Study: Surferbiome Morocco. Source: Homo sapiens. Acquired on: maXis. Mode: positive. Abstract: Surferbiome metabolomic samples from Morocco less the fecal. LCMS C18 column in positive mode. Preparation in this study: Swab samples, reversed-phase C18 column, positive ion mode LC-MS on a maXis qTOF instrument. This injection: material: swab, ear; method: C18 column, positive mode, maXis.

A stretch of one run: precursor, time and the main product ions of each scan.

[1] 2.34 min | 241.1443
#m/z	intensità
241.1430	10000
207.1369	9536
149.0971	7812
181.1257	7153
224.1336	6621
225.1509	6357
81.0730	6289
205.0859	5894
233.1332	5894
211.1364	5630
125.0985	5498
181.0551	5166
119.0576	4834
164.0833	4702
205.1238	4702
99.0480	4504
123.1172	4504
177.1172	4436
239.0862	4370
97.0708	4304
113.1021	4304
159.1182	4304

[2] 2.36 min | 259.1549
#m/z	intensità
243.1236	10000
223.0955	7578
123.0838	6938
111.0838	6392
141.0935	5845
146.0459	5249
107.0504	4795
149.0957	4795
223.1300	4749
259.1567	4109
205.1224	3972
161.0968	3926
187.0957	3926
193.8073	3745
189.0959	3562
95.0542	3333
164.8122	3289
206.1290	3289
113.0619	3196
207.0998	3196
225.1175	3196
127.0543	3059

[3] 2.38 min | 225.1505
#m/z	intensità
123.1216	10000
151.1147	8999
111.0839	8066
126.0659	6128
165.0941	6128
183.0387	6128
207.1391	5971
209.1510	5971
151.0805	5585
135.1192	5271
134.0423	5042
141.0976	4962
121.0658	4885
163.1120	4885
123.0841	4809
91.0603	4729
207.1036	4652
181.0489	4576
99.0470	4500
171.0874	4500
179.1146	4500
191.0637	4500

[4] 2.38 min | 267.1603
#m/z	intensità
267.1564	10000
209.1165	8901
249.1184	8735
95.0485	6704
109.0637	6592
167.1093	4231
197.1021	4175
247.0880	4175
88.8863	3955
180.0951	3901
189.0941	3682
233.1524	3625
111.0818	3572
122.0959	3572
223.1328	3572
243.0613	3572
101.0692	3516
149.0605	3516
172.9829	3516
235.0644	3516
189.1233	3462
198.1092	3462

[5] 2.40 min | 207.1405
#m/z	intensità
195.0481	10000
207.1369	10000
105.0361	9121
149.0952	6802
181.1373	5601
99.0452	5362
185.0995	5200
101.1193	4961
93.0726	4880
160.1027	4880
189.1000	4880
109.0985	4800
123.0816	4722
153.0928	4722
164.1396	4722
178.8279	4561
91.0604	4399
151.1125	4241
189.0849	3840
142.0857	3760
85.0292	3601
95.0874	3359

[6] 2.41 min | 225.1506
#m/z	intensità
103.8824	10000
177.0619	9350
150.0758	8832
143.1066	8569
202.1194	8569
169.1071	8438
212.1142	8438
179.1375	8306
183.1036	8051
207.1376	8051
209.1140	8051
135.0821	7788
122.0610	7529
167.0737	7401
106.0759	7270
162.0909	7142
124.0876	7011
155.0797	6879
157.0838	6752
138.1376	6620
107.0897	6493
161.0927	6493

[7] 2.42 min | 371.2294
#m/z	intensità
371.2299	10000
133.0886	6499
89.0602	4089
177.1130	3333
221.1334	2365
166.0858	2009
177.0301	1962
369.1610	1891
369.2270	1868
210.0866	1772
283.1740	1702
123.0865	1584
121.0637	1560
197.1398	1537
299.1090	1537
319.0825	1512
362.1300	1512
199.1124	1489
277.1903	1489
339.1118	1442
328.0643	1418
362.2170	1418

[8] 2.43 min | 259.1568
#m/z	intensità
223.1340	10000
241.1452	7734
214.1396	7065
225.1136	6934
230.0690	5469
243.1239	5332
199.1003	5132
181.0917	4934
209.8418	4934
172.0875	4800
224.1361	4734
97.0297	4600
239.2555	4600
199.1545	4534
187.1305	4468
200.1066	4468
246.0801	4468
196.1113	4333
241.0051	4333
242.1823	4333
99.0442	4268
163.1173	4268

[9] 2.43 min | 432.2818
#m/z	intensità
432.2789	10000
415.2554	9243
416.2570	4607
133.0869	3877
417.2574	2500
147.0424	2191
221.0890	2135
93.0726	1995
89.0645	1938
149.0604	1938
158.1143	1938
159.0856	1938
267.1428	1882
97.0689	1854
218.1256	1854
411.9130	1798
118.0897	1742
133.1123	1742
188.0688	1742
274.1737	1742
125.0926	1714
189.1181	1686

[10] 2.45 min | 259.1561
#m/z	intensità
223.1309	10000
207.0977	7939
243.1227	7251
173.1240	6030
197.1166	6030
183.1032	5728
127.0767	5571
118.0641	5498
209.0762	5498
241.1436	5498
162.1006	5190
129.0608	5112
231.0613	4961
117.0920	4885
101.0612	4810
225.0521	4734
212.1658	4656
221.1537	4656
84.0439	4580
95.0843	4580
178.9791	4580
250.9336	4580

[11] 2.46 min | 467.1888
#m/z	intensità
467.1914	10000
153.1299	5493
267.1651	2469
133.0505	1982
287.1511	1882
109.1078	1617
309.1254	1351
283.1517	1262
295.1017	1130
135.1186	1030
290.0812	1019
249.1576	919
282.1830	864
167.0708	831
171.1446	820
200.0641	809
375.1202	786
233.0892	775
268.0832	775
315.1986	764
346.0945	764
464.2090	764

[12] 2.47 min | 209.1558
#m/z	intensità
149.0619	10000
209.1528	7368
109.1004	5391
105.0349	5356
119.0884	4026
108.0937	3279
101.0253	2922
177.0638	2566
133.0798	2500
109.0651	2208
123.0786	2175
149.0900	2175
141.0874	2142
107.0865	2111
127.1149	2111
149.1077	2013
83.1009	1948
191.1105	1948
93.0533	1915
127.0141	1915
145.1011	1915
128.0354	1884

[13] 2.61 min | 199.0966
#m/z	intensità
199.0955	10000
165.0907	2815
156.0762	2170
170.1191	2141
105.0709	1936
116.0298	1907
106.0574	1877
177.0670	1847
147.0857	1818
159.0404	1818
180.0792	1818
167.0426	1759
95.0466	1671
106.0433	1642
183.1142	1613
181.0918	1583
180.1059	1554
128.9526	1525
139.0785	1525
181.1211	1466
79.0578	1378
183.1384	1320

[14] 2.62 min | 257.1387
#m/z	intensità
257.1399	10000
163.0773	4211
111.0806	3635
127.0791	2681
181.1237	2581
157.1260	2456
239.1666	2330
239.1298	2206
144.0590	2106
187.0805	2030
223.1005	1904
95.0893	1780
181.0943	1730
164.0758	1704
209.1137	1680
117.0598	1654
228.0773	1630
119.0892	1604
139.1134	1604
239.0986	1604
95.0544	1528
137.0963	1528

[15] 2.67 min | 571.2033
#m/z	intensità
181.0506	10000
219.1044	2378
343.1042	2119
337.1028	1926
182.0544	1318
189.0895	994
237.1143	981
167.0722	765
156.0748	723
220.1073	704
325.0944	668
319.1136	656
199.0637	572
283.0874	572
257.1443	566
208.1028	560
338.1187	554
249.1199	518
211.0669	488
175.0893	476
235.1020	452
307.1303	452

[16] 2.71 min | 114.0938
#m/z	intensità
114.0934	10000
96.0804	1851
96.0453	725
107.9677	587
99.0946	550
95.0873	475

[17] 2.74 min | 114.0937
#m/z	intensità
114.0935	10000
104.9203	68

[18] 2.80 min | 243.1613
#m/z	intensità
207.1021	10000
153.0947	7217
163.1121	6333
171.1240	6333
123.0798	6211
125.0974	5977
207.1402	5977
225.1124	5918
209.1560	5679
225.1538	5620
143.1076	5562
208.1089	5327
224.1706	4851
108.0937	4734
109.0674	4675
183.1053	4675
127.0791	4380
113.0626	4260
159.0755	4082
161.0976	4082
179.1436	4082
207.8939	4082

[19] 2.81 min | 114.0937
#m/z	intensità
114.0934	10000
95.0862	1243
85.1025	626
106.0165	489
97.0630	369

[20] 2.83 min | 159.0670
#m/z	intensità
159.0679	10000
141.0939	7056
117.0667	3528
96.0882	2947
81.0757	2856
147.0495	2812
85.9039	2769
121.0112	2678
143.1103	2590
141.9577	2500
113.0968	2455
150.0635	2455
133.9572	2366
140.1187	2322
106.9950	1920
99.0816	1741
111.0798	1562
152.0203	1517
114.0980	1250
117.0857	1027
98.9818	893
137.0090	804

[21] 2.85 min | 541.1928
#m/z	intensità
181.0513	10000
182.0569	1964
337.1029	1798
325.0962	1349
343.1063	1238
199.0633	1231
307.1181	1051
344.1075	947
211.0971	864
223.0956	844
289.1074	809
97.0297	726
140.0505	706
297.1732	671
332.1585	657
325.1260	643
522.3068	595
246.1425	588
267.1623	553
287.1287	540
169.1380	526
538.3163	519

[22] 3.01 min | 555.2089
#m/z	intensità
181.0515	10000
343.1038	1433
199.0633	1091
182.0547	791
344.1073	636
213.1142	471
163.0723	416
167.0729	413
365.1320	381
303.1293	365
325.0920	352
200.0645	329
155.0720	323
161.0639	320
233.0788	320
181.0834	307
195.1044	303
209.0505	294
553.2637	294
247.1070	291
543.9228	274
233.1152	258

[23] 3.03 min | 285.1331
#m/z	intensità
285.1318	10000
251.1275	3215
267.1592	2385
209.1260	2156
269.1402	2102
181.1266	1979
93.0723	1395
189.1297	1395
205.1204	1395
138.1399	1343
181.0463	1290
234.8302	1290
225.1199	1272
236.1021	1255
125.0945	1237
257.9891	1237
137.0789	1201
105.0352	1166
107.0876	1149
249.1518	1149
265.1441	1149
268.1542	1149

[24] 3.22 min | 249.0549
#m/z	intensità
249.0577	10000
230.0727	2769
140.0811	1652
201.1032	1628
97.1041	1581
232.1742	1534
177.1305	1488
177.0618	1465
204.0853	1465
105.0750	1442
106.8758	1442
105.0361	1395
191.1093	1372
213.1367	1349
203.0728	1256
150.0903	1232
231.0711	1232
164.1420	1186
160.9880	1163
123.0776	1140
230.1444	1093
165.1393	1070

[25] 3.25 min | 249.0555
#m/z	intensità
249.0547	10000
230.0723	7520
167.0711	1744
151.0759	1621
225.0615	1621
230.1476	1572
105.0425	1548
213.1350	1548
111.0848	1523
139.0780	1475
129.0611	1450
197.1204	1450
125.0994	1351
173.1061	1351
232.1300	1351
204.1564	1302
207.1496	1302
153.0884	1278
233.1509	1254
131.0992	1204
206.0752	1204
189.9720	1105

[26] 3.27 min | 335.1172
#m/z	intensità
230.0730	10000
105.0362	2269
149.0615	1875
150.0669	1262
231.0743	1069
207.0551	1057
160.9948	919
285.0647	881
267.0567	737
99.0432	725
163.0272	700
199.0956	594
249.0441	581
333.1704	537
151.0739	500
199.0171	475
300.2032	469
199.0675	456
248.0705	456
145.0186	450
157.1286	450
179.0055	450

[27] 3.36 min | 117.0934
#m/z	intensità
117.0931	10000
89.0610	2764
75.0445	1066
83.1172	917
100.0825	860
87.0510	791

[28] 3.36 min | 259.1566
#m/z	intensità
259.1569	10000
133.1046	6357
225.1520	5146
251.1450	3979
183.0901	3835
187.1387	3738
188.0726	3640
206.1179	3398
137.1045	3301
161.1381	3301
229.1017	3203
240.1326	3203
169.1271	3010
189.1263	2961
134.9761	2864
243.1640	2864
105.0710	2815
187.1109	2815
183.1358	2766
212.9921	2717
222.1247	2717
98.0703	2671

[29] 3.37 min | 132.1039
#m/z	intensità
132.1049	10000
86.0990	5869
84.0258	1309

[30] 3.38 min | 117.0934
#m/z	intensità
117.0942	10000
89.0619	1827
107.9328	825
83.0485	623
75.0451	406

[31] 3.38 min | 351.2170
#m/z	intensità
351.2167	10000
235.0986	1836
109.0646	1794
349.1671	1647
349.1948	1552
293.1366	1431
333.2001	1282
333.1851	1255
306.1880	1025
263.1070	1012
333.3056	999
256.1122	985
230.0764	958
328.1980	958
236.2093	931
179.0700	904
165.0987	864
236.0993	864
332.1939	864
175.1187	850
203.1779	837
81.0356	823

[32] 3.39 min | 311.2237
#m/z	intensità
293.2133	10000
99.0457	9028
293.1727	8325
311.2203	7026
109.1026	6973
141.0936	6323
127.0793	6216
155.1120	6108
95.0851	6055
291.2026	6001
175.1522	5786
309.2069	5728
189.1293	5513
275.2062	5513
191.1082	5459
110.0758	4702
175.1127	4648
85.0688	4270
182.0938	4216
173.1481	4163
99.0829	4109
109.0631	4109

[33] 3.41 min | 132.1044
#m/z	intensità
86.0984	10000
132.1040	9844
115.0749	2323
87.0997	1732
103.0536	1456

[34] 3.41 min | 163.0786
#m/z	intensità
163.0782	10000
105.0372	8354
131.0516	4648
139.9849	3240
151.0712	2910
137.0582	2864
127.0951	2394
145.0321	2347
96.0475	2207
135.0803	1783
115.0280	1361
105.1303	751

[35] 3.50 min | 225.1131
#m/z	intensità
225.1112	10000
133.1028	2002
91.0552	1299
109.0310	1276
171.0841	1227
127.0775	1180
161.0983	1168
207.0967	1156
97.0688	1144
153.0685	1025
165.0970	989
99.0074	966
151.0780	953
213.0963	953
184.0782	918
207.1384	906
147.0892	894
146.1060	846
179.1479	834
213.0643	822
125.1017	798
157.0511	798

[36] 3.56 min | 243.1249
#m/z	intensità
95.0506	10000
225.1160	9907
243.1227	9907
99.0433	9443
155.1243	7593
141.0994	7407
207.1027	7129
89.0702	6665
192.0683	6665
172.9440	6572
125.0994	6387
189.0226	6294
241.2028	6294
147.0883	6206
196.1309	6206
109.0300	5928
127.0367	5835
99.0098	5742
143.1040	5742
155.0673	5742
110.0453	5649
86.0975	5557

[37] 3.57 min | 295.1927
#m/z	intensità
293.2085	10000
295.1889	9901
111.0820	9616
153.0919	8950
235.1717	8477
277.1833	7999
293.1335	7235
133.1763	6856
197.1401	6856
212.1751	6856
262.1535	6856
268.1284	6762
95.0916	6570
119.0904	6378
211.1051	6378
205.1547	6284
216.0844	6190
125.0950	6097
131.0902	6097
181.0866	6097
107.0466	5998
160.1204	5998

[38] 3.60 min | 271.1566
#m/z	intensità
149.0597	10000
271.1596	7541
181.1268	7378
162.1037	6637
106.0392	6393
153.0763	6230
241.0999	5982
144.1190	5900
152.1162	5737
241.1413	5656
252.1626	5574
109.1028	5492
155.1068	5492
111.0800	5411
179.1126	5326
149.0962	5245
107.0877	5163
254.1406	5163
209.1487	5000
253.1434	5000
254.1691	5000
163.1125	4837

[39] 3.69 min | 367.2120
#m/z	intensità
367.2089	10000
365.1340	9180
365.1978	7256
365.1689	5020
195.1014	4072
365.2349	3328
99.0459	3108
165.0923	2673
173.0024	2091
109.0659	1982
219.0065	1964
172.0953	1946
243.1009	1909
333.1532	1836
350.2394	1582
99.0804	1472
247.0851	1418
322.2539	1382
139.1111	1364
191.0711	1364
221.0755	1345
240.1079	1345

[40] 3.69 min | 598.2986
#m/z	intensità
184.0759	10000
598.2994	4199
349.1878	494
153.0932	471
579.3488	443
279.1064	423
307.1730	411
366.2154	368
290.1831	352
596.3168	332
177.1173	316
337.1016	316
189.1290	300
430.1438	300
95.0479	297
257.0798	293
101.0613	289
97.0650	281
107.0489	277
199.1039	277
213.1294	277
369.2267	277

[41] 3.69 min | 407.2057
#m/z	intensità
407.2041	10000
233.0785	4375
405.2652	4165
389.2042	2883
251.1273	2478
185.0885	2302
123.1217	2144
387.2195	2091
391.2416	1951
405.2313	1758
227.1296	1705
265.1395	1652
405.1904	1582
225.1091	1547
234.0824	1530
137.0625	1494
149.0692	1476
235.1335	1476
200.1122	1459
388.2333	1423
177.1004	1388
157.0836	1371

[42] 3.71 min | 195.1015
#m/z	intensità
195.0993	10000
179.0938	4529
179.1390	3301
133.0295	3020
119.0881	2971
107.0753	2925
151.1149	2688
164.0632	2642
137.0985	2595
144.9672	2595
163.0438	2595
121.1031	2546
123.0843	2546
163.0666	2546
125.0882	2452
149.0984	2311
191.0393	2311
85.9758	2075
93.0745	2075
172.0406	1792
131.0878	1650
141.1182	1462

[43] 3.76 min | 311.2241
#m/z	intensità
211.1712	10000
275.1999	9180
293.2176	5933
209.1220	5483
309.2180	5337
295.1941	5112
294.2181	4775
193.1591	4590
107.0869	4365
125.1005	4329
143.1079	4067
123.0812	3879
86.1067	3545
275.1659	3545
181.1265	3508
121.1017	3433
109.1076	3059
110.0786	3022
293.1735	2986
99.0474	2947
180.0740	2837
180.7816	2837

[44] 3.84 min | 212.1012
#m/z	intensità
149.0618	10000
105.0351	6060
150.0650	2028
135.1181	973
151.0724	877
193.1209	509
193.1628	509
195.1257	509
137.0985	445
105.0575	432
127.1128	432
175.1531	432
93.0736	413
95.1087	413
113.0642	413
138.1001	413
176.1108	413
180.0873	413
107.0866	394
109.1005	394
99.0492	388
142.8900	388

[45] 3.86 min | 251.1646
#m/z	intensità
251.1631	10000
235.1382	2771
191.0285	2561
193.1167	2350
191.0807	2289
230.1055	2169
96.1157	2139
104.0629	2108
228.0987	2108
95.0817	1989
187.1320	1989
117.0364	1958
125.0395	1958
237.2094	1958
161.1383	1927
95.0507	1868
220.1416	1868
175.1180	1807
235.0620	1777
239.1298	1777
217.1933	1747
173.1350	1716

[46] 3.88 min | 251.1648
#m/z	intensità
251.1631	10000
183.0714	1866
180.0608	1843
229.0934	1589
133.0983	1498
153.0934	1498
151.0710	1451
248.0863	1451
232.1089	1313
175.1179	1267
232.8454	1245
242.2320	1245
196.1393	1175
241.0948	1175
213.1142	1152
216.1341	1152
235.1323	1152
165.9938	1129
97.0690	1083
124.0943	1060
188.1109	1037
206.1267	1014

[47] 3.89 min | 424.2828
#m/z	intensità
424.2795	10000
387.2033	4604
227.1299	3792
213.1129	3325
351.2141	2559
159.0815	2512
121.0667	2488
407.1996	2441
209.0831	2372
180.9921	2325
316.6586	2233
422.2292	2233
217.1188	2117
388.2097	2094
422.2655	2070
144.0759	1953
149.1398	1860
282.7216	1768
161.1281	1675
227.1629	1675
127.0770	1652
192.0793	1652

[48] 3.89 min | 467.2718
#m/z	intensità
467.2719	10000
465.2518	5635
139.0529	3284
110.0723	2385
245.1420	2054
261.1406	2036
133.0639	1890
335.1795	1853
255.0984	1835
449.2523	1725
283.1361	1688
368.2080	1688
175.0897	1542
395.2263	1467
231.1257	1431
247.1501	1431
252.1385	1376
147.1186	1357
288.1486	1339
109.0642	1302
216.0873	1266
227.0041	1266

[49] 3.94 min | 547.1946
#m/z	intensità
337.1060	10000
338.1102	2617
233.0784	2303
89.0631	1718
311.1853	1302
177.1163	1141
262.1210	980
221.1422	959
544.2582	950
333.2113	939
179.1097	930
133.0849	919
102.0690	818
95.0486	788
117.0900	788
166.0910	778
300.1929	748
127.1179	737
261.1123	737
545.2685	737
187.1278	717
316.7079	717

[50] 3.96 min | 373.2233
#m/z	intensità
373.2206	10000
155.1091	7256
121.1052	4548
165.0984	4409
231.1859	4341
151.0757	4270
123.0820	4167
149.0623	2952
165.1316	2778
93.0725	2708
201.0045	2673
371.1842	2639
125.0985	2466
166.0653	2466
232.0995	2466
259.1364	2466
309.2980	2466
357.2462	2396
156.0688	2361
227.1326	2361
167.0812	2291
174.0859	2257

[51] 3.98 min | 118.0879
#m/z	intensità
118.0886	10000
112.1172	1299
75.0433	974

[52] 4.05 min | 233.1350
#m/z	intensità
233.1347	10000
191.0857	3674
218.1137	3640
203.0880	3180
217.1024	2212
205.1066	2139
91.0590	1957
117.0708	1792
204.0981	1664
228.0956	1481
201.0780	1353
106.0780	1316
129.0724	1134
178.0764	1079
193.0972	1079
220.1149	1024
230.9203	1006
218.0348	987
105.0699	969
210.0752	969
219.1148	969
179.0859	932

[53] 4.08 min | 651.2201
#m/z	intensità
337.1068	10000
278.1940	3032
279.1984	2556
338.1122	2439
133.0864	1103
105.0731	1068
245.1208	1022
193.1055	995
278.2274	995
177.1217	959
233.1343	897
414.1918	852
218.1090	816
123.0844	771
411.1616	771
276.1622	762
167.1137	718
207.1410	718
377.2300	699
349.2012	690
412.1673	690
115.0769	682

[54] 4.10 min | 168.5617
#m/z	intensità
105.0360	10000
109.0341	2612
154.0935	2222
157.0588	2102
154.0220	2072
117.0901	2012
133.0226	1892
98.0211	1832
126.0505	1711
115.0087	1682
106.0411	1652
109.0993	1621
160.9893	1621
95.0874	1592
151.0734	1442
111.0840	901
165.0398	511

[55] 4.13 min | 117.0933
#m/z	intensità
99.0472	10000
88.0750	8945
75.0640	7764
88.9352	5791

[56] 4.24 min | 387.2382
#m/z	intensità
385.2141	10000
387.2339	8486
155.1037	6636
371.2032	5903
245.1405	5317
296.2277	5269
349.2375	4976
183.1046	4731
353.2464	4243
368.2485	4243
385.2754	4146
242.2128	4048
369.2623	4048
187.1982	3901
385.2495	3853
198.1890	3755
385.1862	3755
121.0679	3660
306.0863	3660
226.1555	3513
109.1006	3464
237.1498	3464

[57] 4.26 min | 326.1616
#m/z	intensità
149.0632	10000
105.0326	4014
293.2164	3049
291.2000	2683
309.1738	2615
211.0979	2041
274.1900	2041
163.0788	2018
285.1831	1926
99.0492	1903
143.0775	1743
137.0951	1720
203.1492	1720
287.0493	1628
171.1344	1582
165.1257	1560
239.1263	1537
209.1208	1514
135.1031	1490
235.1835	1490
279.1662	1490
289.1854	1490

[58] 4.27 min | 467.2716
#m/z	intensità
467.2753	10000
465.2542	4746
431.2422	3313
449.2688	3081
121.0413	2932
465.2068	2722
143.1081	2109
245.1392	2004
235.1439	1920
448.2643	1793
95.0556	1772
113.0726	1709
449.2251	1688
211.1366	1666
139.1153	1646
139.0496	1625
273.1430	1625
356.7070	1625
167.0735	1498
259.1492	1498
411.2314	1498
151.0817	1477

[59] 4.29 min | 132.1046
#m/z	intensità
132.1034	10000
86.0980	3613
105.0690	1373
98.9779	385

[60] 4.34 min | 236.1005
#m/z	intensità
236.0992	10000
215.1123	4636
97.0650	4246
201.1794	3855
135.1217	3408
97.1074	3352
160.0952	3352
82.0731	3296
106.0411	3240
125.0949	3240
131.0855	3240
95.0487	2905
209.0386	2793
230.0812	2793
149.0936	2737
215.0598	2737
102.0570	2681
107.0835	2681
153.0245	2681
219.0956	2681
206.0638	2571
191.1410	2515

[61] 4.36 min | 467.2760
#m/z	intensità
467.2759	10000
121.0418	5010
465.2548	4370
99.0482	2998
449.2673	2700
209.1164	2632
139.0538	2539
167.1055	2426
183.1051	2106
97.0631	2036
429.3036	1853
121.1045	1761
377.2034	1670
199.1490	1648
390.2312	1648
202.1081	1578
139.1149	1556
291.2103	1556
277.1077	1533
433.2495	1533
261.1525	1510
125.0616	1465

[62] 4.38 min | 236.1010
#m/z	intensità
236.1011	10000
227.0626	4102
153.0245	3687
209.0515	2307
187.0600	2244
143.1101	2212
192.0986	2212
125.0994	2115
105.0391	2051
227.0940	1987
213.0445	1859
97.1023	1827
141.0900	1827
177.0884	1763
191.0888	1763
205.1546	1763
163.0768	1699
126.1019	1666
131.0037	1666
193.1470	1666
171.1114	1571
195.0356	1571

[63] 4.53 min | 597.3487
#m/z	intensità
255.2352	10000
256.2374	3145
237.2244	2478
283.1525	2285
219.2102	2144
163.0651	2029
353.1986	1848
337.1104	1823
285.1116	1771
325.1131	1541
263.1316	1425
595.3409	1412
594.3472	1335
274.1478	1310
201.1317	1271
435.2968	1271
273.2480	1245
387.2034	1232
293.1847	1143
201.0162	1078
238.2269	1078
335.1937	1078
